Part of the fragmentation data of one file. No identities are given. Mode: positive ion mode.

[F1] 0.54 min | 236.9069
234.9121 5
236.9072 100

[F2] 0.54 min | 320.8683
318.8736 5
320.8687 100

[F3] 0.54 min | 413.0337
411.0388 14
413.0340 100

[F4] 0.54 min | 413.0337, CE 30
70.0658 4
80.9485 5
90.9772 4
145.0423 18
161.0372 12
179.0032 6
189.0321 100
324.9334 11
342.9440 29
413.0339 5

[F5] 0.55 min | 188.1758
188.1757 100

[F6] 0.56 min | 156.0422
156.0423 100

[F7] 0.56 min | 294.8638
292.8698 6
294.8653 100

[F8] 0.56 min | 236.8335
234.8382 14
236.8335 100

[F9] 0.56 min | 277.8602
275.8648 12
277.8601 100

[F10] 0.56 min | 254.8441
252.8487 10
254.8442 100

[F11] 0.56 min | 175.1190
175.1188 100

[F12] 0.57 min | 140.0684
140.0684 100

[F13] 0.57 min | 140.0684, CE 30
53.9398 7
54.9476 70
70.9425 84
72.9581 7
74.0971 76
88.9529 28
111.9686 100
114.0892 10
129.9790 55
140.0682 88

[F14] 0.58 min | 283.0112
281.0159 6
283.0114 100

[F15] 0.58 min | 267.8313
265.8360 12
267.8313 100

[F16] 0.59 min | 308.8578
306.8624 11
308.8578 100

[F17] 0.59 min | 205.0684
205.0683 100

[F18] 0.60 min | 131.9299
129.9347 6
131.9299 100

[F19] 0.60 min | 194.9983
193.0031 5
194.9983 100

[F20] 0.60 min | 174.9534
170.9612 6
172.9565 100
174.9534 33

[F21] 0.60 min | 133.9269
129.9347 6
131.9299 100
133.9269 33

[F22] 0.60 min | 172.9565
170.9612 6
172.9565 100

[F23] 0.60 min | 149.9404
147.9451 6
149.9404 100

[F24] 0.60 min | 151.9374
147.9450 5
149.9404 100
151.9374 37

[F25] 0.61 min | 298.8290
296.8339 11
298.8292 100

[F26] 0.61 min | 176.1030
175.1077 20
176.1030 100

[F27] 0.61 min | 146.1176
146.1176 100

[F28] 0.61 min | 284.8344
282.8387 15
284.8343 100

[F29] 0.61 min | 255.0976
255.0975 100

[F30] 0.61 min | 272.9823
270.9871 6
272.9823 100

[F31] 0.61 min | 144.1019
144.1018 100

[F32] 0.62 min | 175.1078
175.1077 100

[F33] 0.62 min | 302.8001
300.8053 11
302.8002 100

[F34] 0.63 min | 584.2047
584.2043 100

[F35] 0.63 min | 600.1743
599.1765 5
600.1745 100

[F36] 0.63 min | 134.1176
134.1176 100

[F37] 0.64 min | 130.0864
130.0864 100

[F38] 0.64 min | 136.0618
136.0618 100

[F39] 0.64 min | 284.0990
284.0991 100

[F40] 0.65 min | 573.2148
573.2147 100

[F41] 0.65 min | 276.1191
276.1191 100

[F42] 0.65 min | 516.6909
516.6908 100

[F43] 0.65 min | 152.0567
148.0605 5
152.0568 100

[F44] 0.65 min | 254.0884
254.0884 100

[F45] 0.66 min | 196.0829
196.0830 100

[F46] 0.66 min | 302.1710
302.1710 100

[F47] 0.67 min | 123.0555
123.0555 100

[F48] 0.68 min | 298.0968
298.0968 100

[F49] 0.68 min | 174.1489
174.1489 100

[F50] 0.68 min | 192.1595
192.1595 100

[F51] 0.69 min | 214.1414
214.1414 100

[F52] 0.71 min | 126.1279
126.1279 100

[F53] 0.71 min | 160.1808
160.1808 100

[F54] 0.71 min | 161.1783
160.1808 100
161.1783 1
161.1840 9

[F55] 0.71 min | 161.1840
160.1808 100
161.1841 9

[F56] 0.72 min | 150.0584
150.0584 100

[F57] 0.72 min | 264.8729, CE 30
122.0714 7
197.8908 6
208.8830 28
215.9013 6
226.8935 100
236.8777 8
240.0950 7
254.8873 8
254.8888 38
264.8728 17

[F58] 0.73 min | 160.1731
160.1730 100

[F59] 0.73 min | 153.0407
151.0353 10
153.0408 100

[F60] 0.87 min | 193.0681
131.9299 12
139.9635 6
141.9587 100
158.9615 6
159.9692 23
160.1808 6
172.9565 6
182.0813 6
182.9852 20
185.9848 11
